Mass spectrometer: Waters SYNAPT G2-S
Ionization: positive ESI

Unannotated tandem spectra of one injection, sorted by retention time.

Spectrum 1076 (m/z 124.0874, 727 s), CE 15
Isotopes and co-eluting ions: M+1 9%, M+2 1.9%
103.081,14%
106.101,10%
106.965,21%
108.147,14%
111.144,12%
117.981,16%
120.138,21%
121.914,25%
122.087,11%
124.089,100%

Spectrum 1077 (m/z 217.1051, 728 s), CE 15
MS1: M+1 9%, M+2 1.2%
109.010,41%
110.004,43%
115.051,46%
119.021,41%
119.073,41%
125.071,63%
127.117,46%
135.092,49%
158.096,36%
160.076,49%
162.090,49%
168.804,51%
177.051,100%
177.115,36%
202.124,95%
205.058,51%
205.255,36%
217.101,53%

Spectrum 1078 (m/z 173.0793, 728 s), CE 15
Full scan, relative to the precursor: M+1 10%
108.070,44%
115.054,100%
119.075,41%
120.081,63%
121.076,51%
128.913,58%
130.065,68%
137.050,46%
146.072,71%
148.088,41%
158.100,46%
159.841,54%
161.091,39%
161.097,62%

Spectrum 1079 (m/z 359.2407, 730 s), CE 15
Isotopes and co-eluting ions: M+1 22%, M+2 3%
128.954,3%
131.081,5%
182.017,4%
224.031,5%
248.110,5%
259.125,2%
264.078,2%
288.219,3%
313.196,2%
323.007,2%
359.240,100%

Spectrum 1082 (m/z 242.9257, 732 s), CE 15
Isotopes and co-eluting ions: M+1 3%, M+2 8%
107.119,61%
115.074,61%
129.984,94%
131.925,59%
134.840,78%
135.090,65%
137.939,78%
163.098,61%
164.124,92%
168.134,65%
172.908,69%
198.194,100%
199.035,92%
204.115,88%
224.108,59%
227.248,63%
229.179,82%
240.252,96%

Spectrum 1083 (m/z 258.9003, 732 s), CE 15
118.066,62%
122.084,51%
129.057,59%
131.073,81%
132.079,73%
135.003,81%
151.099,95%
158.093,92%
162.101,57%
162.810,51%
163.089,62%
172.085,78%
176.114,59%
183.064,54%
204.115,54%
217.112,54%
222.121,100%
246.296,92%

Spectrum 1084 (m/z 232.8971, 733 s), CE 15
109.077,19%
110.086,30%
117.055,41%
134.095,30%
158.087,27%
163.088,19%
164.087,100%
170.028,23%
173.085,33%
174.076,23%
182.879,17%
186.126,46%
189.111,23%
192.140,19%
193.120,32%

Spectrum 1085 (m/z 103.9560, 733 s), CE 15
103.381,100%

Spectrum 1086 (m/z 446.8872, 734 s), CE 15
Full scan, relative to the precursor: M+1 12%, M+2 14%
130.024,64%
141.986,49%
177.020,44%
186.917,42%
201.861,42%
209.120,60%
254.929,38%
318.321,53%
320.375,62%
342.018,42%
362.664,100%
367.189,56%
373.134,60%
405.878,69%
412.357,49%
416.834,42%
417.909,47%
421.166,51%

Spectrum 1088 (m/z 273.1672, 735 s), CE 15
106.063,37%
127.034,16%
137.102,26%
140.124,15%
142.067,26%
147.093,15%
158.825,15%
175.074,19%
190.212,15%
197.249,16%
211.030,14%
216.975,14%
219.772,15%
229.079,16%
259.247,15%
267.248,22%
269.295,15%
273.166,100%

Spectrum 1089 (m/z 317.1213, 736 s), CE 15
110.997,48%
112.973,43%
135.054,25%
135.947,54%
155.063,43%
161.014,25%
188.964,100%
193.164,56%
216.110,31%
216.175,25%
217.755,77%
220.112,34%
246.134,38%
249.164,33%
260.013,26%
273.137,31%
317.122,95%

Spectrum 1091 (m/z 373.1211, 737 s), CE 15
133.072,38%
249.049,67%
255.237,75%
256.858,67%
259.245,58%
283.264,100%
315.123,40%
318.170,53%
341.020,45%

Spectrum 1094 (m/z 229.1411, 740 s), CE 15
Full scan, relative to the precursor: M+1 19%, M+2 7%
107.064,37%
119.939,43%
122.133,34%
122.925,33%
126.003,100%
131.078,33%
149.918,77%
153.103,34%
169.147,53%
174.968,35%
179.176,70%
190.222,41%
200.920,34%
207.885,51%
208.134,57%
210.071,44%
218.839,40%
229.141,43%

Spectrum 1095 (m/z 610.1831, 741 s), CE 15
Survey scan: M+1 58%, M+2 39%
147.065,17%
149.045,15%
221.083,39%
221.090,18%
222.083,11%
246.083,12%
266.999,58%
268.000,16%
281.053,53%
282.055,21%
283.047,10%
355.070,100%
356.071,46%
357.071,17%
400.979,19%
401.989,10%
402.986,13%
610.182,11%

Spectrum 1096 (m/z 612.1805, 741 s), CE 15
221.085,77%
222.083,50%
223.080,30%
267.001,100%
268.001,45%
268.995,44%
269.002,26%
282.051,20%
283.046,44%
327.964,25%
355.068,43%
356.070,62%
357.060,32%
357.072,65%
358.069,41%
401.986,25%
402.981,39%
544.277,18%

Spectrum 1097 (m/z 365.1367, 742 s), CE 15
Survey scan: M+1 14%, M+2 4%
136.112,63%
222.113,33%
226.174,53%
270.087,74%
305.182,84%
309.185,65%
322.098,72%
323.131,70%
324.319,100%
326.969,98%
337.251,47%

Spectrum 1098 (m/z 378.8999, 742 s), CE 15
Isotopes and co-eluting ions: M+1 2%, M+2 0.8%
106.953,46%
112.960,48%
114.094,45%
120.945,38%
158.966,38%
178.117,67%
194.999,38%
199.094,77%
204.028,55%
226.955,38%
242.167,40%
253.234,77%
261.103,100%
307.112,43%
310.991,43%
337.172,100%
338.965,73%
360.846,55%

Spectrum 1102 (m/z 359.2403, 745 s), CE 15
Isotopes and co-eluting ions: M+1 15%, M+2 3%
110.968,3%
119.087,8%
182.984,4%
186.964,3%
213.859,3%
217.852,4%
224.035,4%
240.896,3%
249.120,3%
258.047,3%
264.986,3%
271.989,2%
287.145,4%
292.037,2%
300.227,3%
315.139,3%
326.968,3%
359.240,100%

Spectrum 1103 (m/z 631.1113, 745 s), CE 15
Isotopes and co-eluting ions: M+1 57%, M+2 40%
122.928,6%
131.136,4%
133.085,5%
134.948,4%
139.915,4%
206.984,5%
232.897,4%
303.947,5%
365.983,4%
423.030,6%
438.194,6%
483.961,10%
545.808,4%
557.346,7%
580.501,4%
601.013,6%
601.331,8%
631.115,100%

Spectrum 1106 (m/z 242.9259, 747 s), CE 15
100.936,57%
114.870,62%
121.891,43%
123.961,77%
129.044,43%
134.929,48%
137.900,46%
138.026,46%
155.142,43%
168.913,54%
171.891,46%
180.990,100%
186.105,54%
187.936,83%
203.070,58%
212.912,60%
227.117,55%
229.083,45%

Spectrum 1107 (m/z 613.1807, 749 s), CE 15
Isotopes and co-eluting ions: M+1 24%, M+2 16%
122.925,27%
147.067,29%
221.086,37%
222.086,28%
267.002,30%
268.995,80%
281.049,49%
283.050,25%
355.062,26%
355.068,39%
355.077,34%
356.071,41%
357.068,100%
358.067,26%
402.983,38%
403.983,29%
473.145,28%
613.175,29%

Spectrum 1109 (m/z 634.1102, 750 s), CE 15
144.928,39%
226.951,100%
226.959,53%
248.213,35%
249.109,29%
260.863,27%
272.966,30%
400.169,41%
458.379,56%
510.893,27%
521.389,30%
547.284,35%
592.457,39%
594.676,45%
595.849,39%
601.773,85%
610.018,38%
634.106,51%

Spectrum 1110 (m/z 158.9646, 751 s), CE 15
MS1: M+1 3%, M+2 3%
105.045,49%
115.052,42%
117.056,32%
121.077,49%
135.082,49%
142.067,30%
143.075,100%
147.081,25%

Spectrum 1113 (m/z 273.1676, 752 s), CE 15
115.095,17%
132.102,12%
163.134,27%
165.071,33%
176.139,12%
180.081,40%
183.108,29%
184.112,18%
187.052,12%
187.073,12%
200.139,20%
204.990,25%
212.057,14%
214.098,41%
216.136,16%
218.117,32%
219.122,12%
273.171,100%

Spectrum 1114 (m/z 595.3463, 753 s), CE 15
122.009,73%
122.924,35%
153.028,36%
172.959,47%
184.889,54%
226.953,39%
280.018,44%
331.138,40%
429.692,68%
466.083,83%
474.725,43%
498.256,51%
503.456,61%
521.783,82%
537.294,42%
552.859,71%
571.652,66%
595.348,100%

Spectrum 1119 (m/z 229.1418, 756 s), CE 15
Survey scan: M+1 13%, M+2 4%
118.154,40%
130.066,51%
132.080,26%
145.091,43%
146.080,23%
147.086,28%
148.088,36%
160.112,23%
161.083,34%
182.059,25%
187.107,49%
188.099,23%
189.116,42%
189.134,40%
190.163,32%
200.094,28%
207.994,25%
229.142,100%

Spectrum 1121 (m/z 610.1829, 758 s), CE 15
112.897,30%
146.931,33%
221.085,38%
266.998,45%
267.999,35%
281.052,48%
282.056,32%
299.061,57%
326.970,38%
355.065,87%
355.074,100%
356.069,62%
357.075,31%
400.986,93%
551.311,37%
580.657,38%
580.675,50%
586.678,57%

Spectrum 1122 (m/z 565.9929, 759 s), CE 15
158.961,41%
218.840,56%
226.952,30%
227.954,44%
232.901,34%
239.995,44%
257.138,34%
259.115,29%
312.325,32%
319.387,32%
320.965,65%
361.028,39%
375.197,100%
436.881,37%
529.813,70%
536.600,37%
536.643,32%
541.975,32%

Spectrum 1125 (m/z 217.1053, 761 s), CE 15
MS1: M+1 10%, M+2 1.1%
105.048,91%
106.065,62%
107.060,82%
120.081,44%
133.170,51%
134.074,40%
135.074,49%
137.068,44%
146.074,58%
150.104,60%
150.897,49%
159.082,49%
163.093,62%
174.103,53%
176.086,40%
177.080,51%
201.103,58%
217.109,100%

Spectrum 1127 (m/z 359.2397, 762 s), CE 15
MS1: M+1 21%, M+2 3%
123.043,3%
141.090,4%
143.058,4%
158.968,3%
170.082,4%
174.999,3%
208.190,8%
224.032,3%
236.093,5%
240.265,3%
240.747,4%
275.219,2%
305.125,3%
312.115,3%
339.402,5%
344.056,2%
355.009,2%
359.240,100%

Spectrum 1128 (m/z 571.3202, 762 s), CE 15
106.952,100%
158.965,36%
174.942,71%
227.202,67%
232.898,38%
284.986,57%
294.941,62%
294.980,44%
311.293,34%
317.248,38%
327.123,48%
355.224,41%
366.877,34%
368.905,34%
369.076,43%
370.040,56%
371.163,84%
413.268,36%

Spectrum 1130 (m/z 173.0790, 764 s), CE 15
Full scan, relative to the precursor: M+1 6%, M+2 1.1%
100.083,65%
117.029,100%
117.057,41%
134.072,64%
137.096,51%
137.935,51%
137.974,61%
143.055,63%
144.087,55%
145.088,94%
147.125,45%
152.878,65%
158.096,66%
158.101,50%
163.018,75%
165.191,76%
167.073,100%
173.079,45%

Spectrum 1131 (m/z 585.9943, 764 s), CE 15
101.974,78%
112.895,56%
164.007,59%
176.936,38%
282.040,47%
317.794,35%
361.269,34%
389.090,55%
393.084,36%
409.247,45%
435.121,37%
464.731,41%
467.954,40%
493.067,68%
517.743,35%
543.582,36%
565.928,35%
586.000,100%

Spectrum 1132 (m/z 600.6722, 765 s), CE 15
108.950,80%
128.950,66%
170.855,69%
193.046,80%
242.930,57%
257.011,66%
281.103,93%
281.111,58%
312.838,80%
320.879,54%
335.277,66%
355.280,54%
366.810,54%
515.968,100%
534.026,91%
535.436,80%
557.092,60%
593.594,71%

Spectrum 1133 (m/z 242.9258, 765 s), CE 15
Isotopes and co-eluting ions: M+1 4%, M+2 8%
105.044,100%
121.077,74%
124.087,65%
132.053,62%
133.101,73%
146.093,66%
148.087,45%
153.982,50%
159.092,55%
160.088,50%
162.072,77%
165.071,58%
188.116,77%
200.069,70%
218.136,88%
228.112,73%
229.086,50%
234.256,90%

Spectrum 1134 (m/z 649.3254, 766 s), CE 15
106.951,46%
112.897,37%
133.960,27%
147.061,27%
226.952,99%
242.925,37%
364.926,24%
397.803,30%
564.603,27%
605.629,54%
625.029,49%
625.357,82%
629.320,78%
629.656,45%
630.324,44%
645.349,28%
646.920,24%
649.321,100%

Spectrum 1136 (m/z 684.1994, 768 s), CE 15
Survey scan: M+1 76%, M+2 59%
147.066,22%
149.045,13%
207.033,33%
221.081,17%
221.086,23%
266.997,16%
281.052,24%
325.987,11%
341.019,100%
342.018,27%
343.014,39%
355.073,40%
357.068,19%
400.985,10%
429.087,20%
430.090,19%
639.383,14%
684.199,11%

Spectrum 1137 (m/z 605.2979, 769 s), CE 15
173.019,52%
184.892,42%
426.175,49%
427.223,41%
440.796,39%
453.075,41%
455.129,45%
502.206,71%
566.329,39%
570.869,48%
571.192,38%
580.669,100%
581.009,99%
582.017,71%
585.641,90%
585.962,41%
585.974,47%
605.300,75%

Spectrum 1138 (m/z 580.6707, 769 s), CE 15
106.951,100%
158.964,43%
184.891,42%
232.214,36%
240.985,32%
242.924,94%
391.157,33%
413.264,43%
425.821,32%
491.852,46%
551.325,41%
551.645,75%
551.984,44%
552.322,32%
556.644,70%
561.273,40%
579.163,32%
580.668,55%

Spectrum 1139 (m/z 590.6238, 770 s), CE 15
126.065,39%
158.962,30%
184.982,33%
201.979,45%
252.877,27%
281.291,47%
378.166,34%
379.754,100%
423.959,42%
454.696,39%
551.661,57%
551.989,82%
557.650,44%
559.739,48%
566.331,39%
566.667,39%
574.380,40%
590.625,60%

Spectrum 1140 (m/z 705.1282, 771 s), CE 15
123.941,6%
158.967,8%
217.178,5%
232.897,8%
249.011,6%
264.847,14%
358.328,8%
366.914,11%
379.246,7%
418.842,6%
476.907,10%
478.541,6%
540.881,7%
552.707,8%
600.624,5%
612.233,10%
640.660,14%
705.124,100%

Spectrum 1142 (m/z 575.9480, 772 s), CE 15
104.008,58%
165.876,55%
188.182,55%
189.219,64%
288.179,59%
298.712,71%
324.812,98%
326.174,62%
468.574,71%
471.766,56%
477.024,65%
502.255,81%
511.749,58%
521.718,91%
531.701,67%
536.645,100%
551.320,59%
551.992,69%

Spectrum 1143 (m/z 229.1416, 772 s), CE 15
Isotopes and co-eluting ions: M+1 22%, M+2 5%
105.045,65%
105.059,60%
131.070,56%
144.081,49%
144.094,58%
145.090,47%
147.048,100%
149.016,81%
158.093,52%
158.098,75%
173.070,72%
174.101,86%
174.125,74%
176.061,74%
187.112,70%
188.144,49%
189.115,44%
190.133,63%

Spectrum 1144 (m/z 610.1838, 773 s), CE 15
146.112,41%
147.065,60%
207.033,43%
221.085,76%
248.989,36%
250.966,33%
267.000,77%
270.981,32%
281.055,74%
304.706,38%
355.069,100%
355.078,59%
356.073,50%
357.350,28%
576.980,43%
580.685,46%
581.012,49%
581.435,31%

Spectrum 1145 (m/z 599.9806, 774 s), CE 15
135.078,27%
152.974,24%
381.202,29%
419.217,40%
419.767,25%
443.393,38%
454.269,42%
455.075,40%
467.207,46%
517.395,24%
529.294,26%
546.159,30%
548.942,28%
566.333,73%
576.942,62%
576.981,39%
598.312,26%
599.981,100%

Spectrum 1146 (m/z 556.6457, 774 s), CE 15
120.986,100%
150.999,43%
201.957,84%
216.837,86%
225.030,84%
269.849,39%
281.140,37%
316.109,61%
346.055,51%
408.104,59%
440.342,47%
440.406,37%
448.678,90%
460.276,37%
461.285,65%
490.949,53%
507.270,57%
554.779,49%

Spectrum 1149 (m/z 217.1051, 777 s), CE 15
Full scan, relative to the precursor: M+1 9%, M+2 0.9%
119.056,49%
120.079,64%
121.104,44%
128.061,69%
134.081,56%
135.055,74%
137.097,44%
144.081,87%
145.079,100%
161.111,90%
163.061,38%
173.108,46%
174.128,38%
201.069,49%
217.103,44%

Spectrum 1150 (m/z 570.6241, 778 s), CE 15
133.140,12%
158.962,20%
207.996,20%
232.803,13%
238.935,33%
283.261,23%
288.153,18%
311.079,25%
322.869,13%
406.136,22%
485.258,15%
491.897,18%
493.225,13%
502.089,15%
503.867,16%
541.272,39%
562.849,23%
570.625,100%

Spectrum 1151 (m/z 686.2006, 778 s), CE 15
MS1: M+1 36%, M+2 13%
149.045,43%
207.033,36%
221.080,35%
222.084,32%
266.999,68%
281.048,38%
341.008,33%
341.021,93%
342.020,100%
343.018,54%
355.073,46%
357.077,29%
402.989,38%
429.090,40%
610.628,40%
639.883,27%
643.992,28%
647.881,27%

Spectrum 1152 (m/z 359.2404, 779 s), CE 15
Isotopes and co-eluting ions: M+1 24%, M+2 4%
162.122,8%
177.103,4%
216.834,6%
227.068,4%
240.271,6%
241.272,7%
243.164,6%
263.115,11%
263.233,5%
271.153,7%
291.733,6%
303.141,4%
313.200,4%
314.210,8%
331.103,4%
357.697,3%
359.240,100%

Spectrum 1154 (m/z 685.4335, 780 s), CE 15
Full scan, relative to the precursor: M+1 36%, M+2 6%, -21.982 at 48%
147.066,13%
207.037,9%
221.084,21%
266.998,12%
281.052,13%
282.051,9%
341.020,32%
342.018,16%
349.395,9%
355.071,24%
357.067,11%
429.082,12%
430.085,17%
431.089,16%
639.390,9%
639.872,9%
685.424,58%
685.440,100%

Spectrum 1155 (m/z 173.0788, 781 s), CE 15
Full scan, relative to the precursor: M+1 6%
103.924,33%
114.035,47%
118.067,49%
130.066,53%
131.071,36%
131.847,100%
145.088,44%
146.095,33%
147.093,33%
149.024,67%
157.094,38%
159.067,64%
160.087,87%
161.072,42%

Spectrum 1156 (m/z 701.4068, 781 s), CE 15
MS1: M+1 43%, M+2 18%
189.989,4%
211.947,3%
301.968,4%
334.796,6%
407.207,3%
431.839,4%
463.031,7%
483.181,4%
503.464,3%
512.063,3%
537.301,4%
560.941,6%
639.371,9%
660.701,4%
664.239,6%
668.714,6%
689.985,4%
701.406,100%

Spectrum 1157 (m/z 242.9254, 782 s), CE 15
117.058,76%
124.085,48%
130.065,42%
132.101,84%
143.086,67%
145.079,73%
160.089,61%
161.109,42%
162.102,58%
162.130,100%
166.065,73%
186.089,73%
187.084,45%
187.940,45%
200.101,61%
225.071,42%
226.138,67%

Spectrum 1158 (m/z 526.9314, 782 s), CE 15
112.898,38%
151.177,48%
158.967,38%
159.026,33%
191.808,25%
227.123,35%
253.804,48%
254.176,25%
307.994,43%
328.295,40%
356.262,23%
380.938,45%
393.084,25%
414.683,100%
441.733,55%
467.209,27%
467.430,72%

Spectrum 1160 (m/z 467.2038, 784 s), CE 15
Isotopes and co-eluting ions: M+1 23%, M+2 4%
117.978,18%
198.965,17%
212.997,18%
242.954,40%
279.059,15%
289.074,19%
311.089,32%
349.192,17%
355.082,49%
356.083,15%
357.077,24%
369.186,16%
422.463,37%
450.963,24%
452.269,16%
461.183,17%
465.048,17%
467.206,100%

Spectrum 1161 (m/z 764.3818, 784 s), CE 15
224.025,5%
244.893,5%
289.932,5%
354.895,5%
374.822,7%
426.075,5%
437.266,5%
518.827,5%
538.326,6%
545.033,10%
588.137,7%
591.420,5%
631.571,8%
637.300,9%
714.426,6%
727.426,11%
727.926,5%
764.376,100%

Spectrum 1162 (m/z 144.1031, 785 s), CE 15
102.036,100%
105.957,67%
131.076,63%
144.104,68%

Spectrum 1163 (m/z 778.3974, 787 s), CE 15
106.950,7%
114.894,6%
216.839,4%
242.923,7%
343.127,5%
431.063,7%
638.040,6%
687.044,6%
691.378,5%
711.853,5%
727.938,5%
728.439,9%
729.427,6%
732.938,9%
735.368,6%
736.344,7%
748.079,5%
778.399,100%

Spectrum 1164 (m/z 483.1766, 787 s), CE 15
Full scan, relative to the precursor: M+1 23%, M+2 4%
174.959,13%
184.889,14%
213.008,16%
224.026,24%
227.021,13%
315.159,11%
316.130,18%
346.787,12%
348.898,11%
357.148,12%
367.963,11%
379.220,13%
402.219,19%
415.836,15%
416.152,11%
441.295,38%
443.318,10%
483.177,100%

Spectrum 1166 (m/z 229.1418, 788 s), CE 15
108.880,50%
109.917,61%
110.072,41%
129.918,62%
139.072,39%
143.029,41%
146.095,46%
148.088,90%
166.079,50%
167.085,88%
185.935,38%
186.952,37%
192.921,39%
201.982,42%
206.000,64%
210.806,42%
224.194,37%
229.142,100%

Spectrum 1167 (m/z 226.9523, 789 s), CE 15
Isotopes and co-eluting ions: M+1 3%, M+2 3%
114.055,38%
121.087,64%
129.058,47%
132.055,39%
134.097,64%
136.093,33%
149.069,36%
154.063,36%
164.847,44%
168.129,33%
175.104,53%
188.108,51%
189.104,33%
189.125,53%
199.079,100%
212.124,40%
213.111,45%
213.117,32%

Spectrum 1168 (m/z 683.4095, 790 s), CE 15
106.951,31%
206.959,18%
221.084,22%
221.090,23%
267.000,23%
268.001,17%
341.013,56%
341.022,37%
342.014,32%
355.070,61%
356.079,21%
429.076,26%
429.088,25%
441.168,23%
483.182,35%
640.340,17%
654.720,51%
683.405,100%

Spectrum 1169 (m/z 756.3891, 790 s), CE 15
357.148,7%
467.206,9%
483.182,9%
562.328,13%
631.032,10%
646.821,9%
675.008,13%
690.352,31%
692.006,7%
697.411,9%
704.579,8%
706.934,14%
720.056,17%
722.355,8%
744.289,16%
748.510,10%
749.905,11%
756.391,100%

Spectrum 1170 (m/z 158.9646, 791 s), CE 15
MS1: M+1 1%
117.060,70%
117.069,75%
144.082,100%
146.073,75%

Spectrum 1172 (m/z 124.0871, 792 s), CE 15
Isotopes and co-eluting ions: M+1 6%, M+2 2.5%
99.998,40%
100.974,35%
101.940,42%
102.959,48%
103.008,81%
105.063,100%
108.081,31%
109.117,29%
110.041,31%
110.084,38%
110.098,37%
117.040,62%
118.102,42%
119.142,90%
121.913,29%
124.089,85%

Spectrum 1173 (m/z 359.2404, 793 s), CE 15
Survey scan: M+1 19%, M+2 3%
109.988,4%
150.838,3%
156.080,4%
171.076,5%
187.148,3%
188.882,6%
193.089,4%
198.090,4%
199.103,5%
199.946,5%
244.768,5%
270.283,3%
284.290,4%
313.202,6%
314.192,4%
315.135,3%
351.767,5%
359.239,100%

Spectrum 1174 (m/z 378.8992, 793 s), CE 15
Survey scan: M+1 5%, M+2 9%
106.952,100%
109.067,28%
125.072,22%
148.089,33%
158.070,28%
174.099,38%
174.996,22%
195.002,28%
283.276,21%
295.151,35%
295.185,31%
296.346,32%
317.374,57%
336.985,44%
337.032,33%
341.015,29%
361.177,69%

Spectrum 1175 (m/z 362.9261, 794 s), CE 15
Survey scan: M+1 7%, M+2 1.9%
162.067,61%
170.124,46%
179.085,50%
191.092,61%
238.109,44%
239.125,58%
241.098,100%
251.100,53%
278.165,64%
281.152,56%
283.140,75%
300.318,39%
320.856,42%
321.181,58%

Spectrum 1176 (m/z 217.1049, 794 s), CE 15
108.051,54%
119.087,84%
133.077,85%
134.062,92%
175.098,65%
183.067,92%
190.099,54%
202.063,100%

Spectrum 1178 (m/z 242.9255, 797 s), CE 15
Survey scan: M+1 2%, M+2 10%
110.049,67%
110.862,58%
113.852,61%
120.127,35%
136.868,60%
141.174,44%
144.179,45%
153.108,32%
154.066,68%
156.892,42%
162.925,47%
169.930,36%
176.805,38%
182.853,36%
202.113,100%
217.251,41%
219.141,35%
225.060,39%

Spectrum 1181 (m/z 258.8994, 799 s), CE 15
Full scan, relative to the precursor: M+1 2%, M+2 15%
120.083,86%
146.098,29%
154.979,21%
157.078,31%
168.070,24%
186.093,19%
199.090,24%
201.075,44%
215.131,100%
232.035,21%
245.067,26%

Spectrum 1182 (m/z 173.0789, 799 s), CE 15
100.114,67%
119.073,41%
128.060,27%
128.140,28%
131.075,100%
132.056,32%
132.068,31%
144.084,36%
157.066,26%
158.099,54%

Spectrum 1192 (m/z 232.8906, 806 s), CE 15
116.007,35%
118.063,45%
124.985,84%
132.903,47%
133.895,55%
133.908,41%
146.062,39%
149.069,31%
150.914,29%
153.196,39%
154.907,100%
176.900,35%
182.899,94%
188.777,41%
219.031,57%
